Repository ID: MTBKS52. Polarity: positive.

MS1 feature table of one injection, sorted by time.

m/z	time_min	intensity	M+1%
169.979	8.76	1.2e1	-
113.017	8.76	9.1e0	-
139.025	8.76	4.1e0	-
112.522	8.77	8.4e0	-
115.968	8.78	2.2e1	-
101.509	8.78	3.0e0	-
159.975	8.81	1.9e1	-
132.982	8.81	2.0e0	-
115.965	8.82	2.1e1	-
154.997	8.82	1.7e1	-
144.978	8.83	7.1e0	-
101.509	8.83	3.0e0	-
127.966	8.85	6.1e0	-
111.986	8.85	2.7e1	-
146.998	8.85	3.0e0	-
165.994	8.86	8.1e0	-
103.503	8.86	2.0e0	-
158.003	8.87	1.6e1	-
468.277	8.87	3.0e0	-
201.991	8.88	4.1e0	-
137.974	8.88	3.1e0	-
112.965	8.89	1.5e1	-
427.148	8.90	2.0e0	-
187.964	8.91	7.1e0	-
127.972	8.91	4.1e0	-
112.959	8.93	1.4e1	-
126.955	8.94	4.4e0	-
147.971	8.95	8.1e0	-
110.519	8.95	7.1e0	-
143.000	8.96	5.1e0	-
165.988	8.96	6.1e0	-
155.000	8.97	1.7e1	-
115.967	8.97	1.6e1	-
236.950	8.98	1.0e1	-
149.955	8.98	8.1e0	-
143.044	8.98	6.1e0	-
241.885	8.99	1.7e1	-
125.959	8.99	3.0e0	-
101.508	9.00	7.1e0	-
143.964	9.01	1.3e1	-
466.232	9.01	3.3e1	-
121.067	9.01	2.9e1	-
281.104	9.01	1.2e1	-
140.993	9.01	1.2e1	-
100.013	9.02	8.1e0	-
100.510	9.03	2.4e1	-
111.982	9.03	2.0e1	-
156.965	9.03	1.1e1	-
149.022	9.03	8.5e0	-
109.019	9.03	5.1e0	-
129.959	9.03	4.1e0	-
171.990	9.04	1.8e1	-
391.293	9.04	8.0e0	-
479.776	9.04	2.0e0	-
144.981	9.05	7.1e0	-
101.073	9.05	7.1e0	-
485.290	9.05	3.0e0	-
474.253	9.06	3.5e1	-
487.102	9.06	1.1e1	-
142.964	9.06	6.3e0	-
474.264	9.07	2.5e1	-
106.078	9.07	8.1e0	-
153.988	9.07	8.1e0	-
147.971	9.07	6.6e0	-
400.211	9.08	4.1e0	-
113.019	9.09	1.1e1	-
102.094	9.09	9.0e0	-
100.016	9.10	8.1e0	-
165.989	9.10	7.7e0	-
419.229	9.11	2.5e1	-
169.981	9.11	2.4e1	-
115.967	9.11	1.9e1	-
165.999	9.11	8.4e0	-
259.862	9.12	3.0e0	-
101.068	9.12	1.0e1	-
125.966	9.12	5.1e0	-
124.961	9.12	3.0e0	-
474.258	9.14	2.9e1	-
130.012	9.14	1.2e1	-
171.996	9.15	1.3e1	-
176.977	9.15	3.0e0	-
114.973	9.16	9.1e0	-
101.015	9.17	4.1e0	-
101.510	9.17	4.1e0	-
389.195	9.18	1.5e1	-
243.882	9.18	9.1e0	-
241.888	9.18	1.8e1	-
154.992	9.18	1.8e1	-
140.961	9.18	5.9e0	-
111.987	9.19	1.6e1	-
106.075	9.19	5.1e0	-
116.976	9.19	4.1e0	-
223.995	9.19	4.1e0	-
169.986	9.20	1.9e1	-
140.997	9.20	1.2e1	-
117.961	9.21	1.1e1	-
145.927	9.21	1.1e1	-
102.089	9.22	5.4e0	-
137.988	9.22	5.1e0	-
109.524	9.22	4.1e0	-
158.004	9.23	1.7e1	-
404.209	9.23	1.3e1	-
112.965	9.23	9.4e0	-
446.263	9.23	3.0e0	-
159.965	9.23	1.5e1	-
112.960	9.23	1.5e1	-
156.967	9.23	9.1e0	-
129.043	9.23	3.0e0	-
125.970	9.23	3.0e0	-
184.985	9.24	1.4e1	-
217.869	9.25	4.1e0	-
125.970	9.25	3.0e0	-
246.876	9.27	4.1e0	-
147.975	9.29	6.4e0	-
199.981	9.29	5.1e0	-
275.905	9.29	4.1e0	-
111.522	9.30	1.8e1	-
129.956	9.30	5.1e0	-
100.017	9.31	8.1e0	-
115.966	9.32	1.9e1	-
159.968	9.32	1.7e1	-
144.980	9.32	9.1e0	-
417.237	9.33	7.1e0	-
127.466	9.33	2.0e0	-
167.982	9.33	2.0e0	-
117.931	9.34	5.1e0	-
223.992	9.34	3.0e0	-
111.984	9.34	2.2e1	-
100.017	9.34	8.1e0	-
112.521	9.34	8.1e0	-
101.009	9.35	5.1e0	-
158.006	9.37	2.1e1	-
117.937	9.38	7.1e0	-
149.961	9.39	8.1e0	-
144.986	9.39	5.5e0	-
486.308	9.39	2.0e0	-
126.963	9.39	8.1e0	-
111.980	9.40	1.7e1	-
169.987	9.40	1.6e1	-
102.123	9.40	5.1e0	-
102.506	9.40	2.0e0	-
159.965	9.41	1.8e1	-
143.962	9.41	1.8e1	-
145.939	9.41	1.7e1	-
165.989	9.41	5.4e0	-
184.991	9.42	1.6e1	-
258.897	9.42	1.2e1	-
195.917	9.42	2.0e0	-
140.997	9.44	1.1e1	-
111.519	9.45	1.5e1	-
184.987	9.45	1.5e1	-
115.967	9.45	2.6e1	-
241.891	9.45	2.0e1	-
165.981	9.46	7.5e0	-
119.959	9.46	3.0e0	-
111.984	9.48	2.0e1	-
114.975	9.49	1.1e1	-
110.524	9.49	4.1e0	-
286.904	9.51	4.1e0	-
115.971	9.53	2.1e1	-
111.525	9.53	1.9e1	-
130.012	9.53	8.1e0	-
140.992	9.55	1.2e1	-
110.519	9.55	5.1e0	-
144.994	9.55	5.1e0	-
520.694	9.55	3.0e0	-
101.015	9.56	5.8e0	-
408.787	9.56	2.0e0	-
337.278	9.56	8.1e0	-
129.964	9.56	3.0e0	-
111.520	9.57	1.8e1	-
153.986	9.58	9.5e0	-
117.966	9.58	6.1e0	-
114.021	9.58	3.7e0	-
116.973	9.59	5.1e0	-
158.004	9.60	1.7e1	-
169.978	9.61	1.7e1	-
258.891	9.61	1.0e1	-
102.093	9.61	6.1e0	-
241.890	9.61	2.2e1	-
112.521	9.61	1.2e1	-
111.522	9.62	1.7e1	-
115.969	9.62	1.7e1	-
113.020	9.62	1.0e1	-
101.074	9.65	6.1e0	-
101.967	9.65	3.0e0	-
145.935	9.66	1.4e1	-
111.985	9.67	2.1e1	-
149.955	9.67	1.2e1	-
101.009	9.67	4.1e0	-
208.957	9.68	5.1e0	-
115.967	9.69	2.5e1	-
130.014	9.69	9.1e0	-
117.935	9.69	7.0e0	-
165.992	9.70	6.1e0	-
101.067	9.72	6.2e0	-
137.962	9.72	4.1e0	-
100.016	9.72	9.1e0	-
102.012	9.74	7.7e0	-
143.959	9.75	1.7e1	-
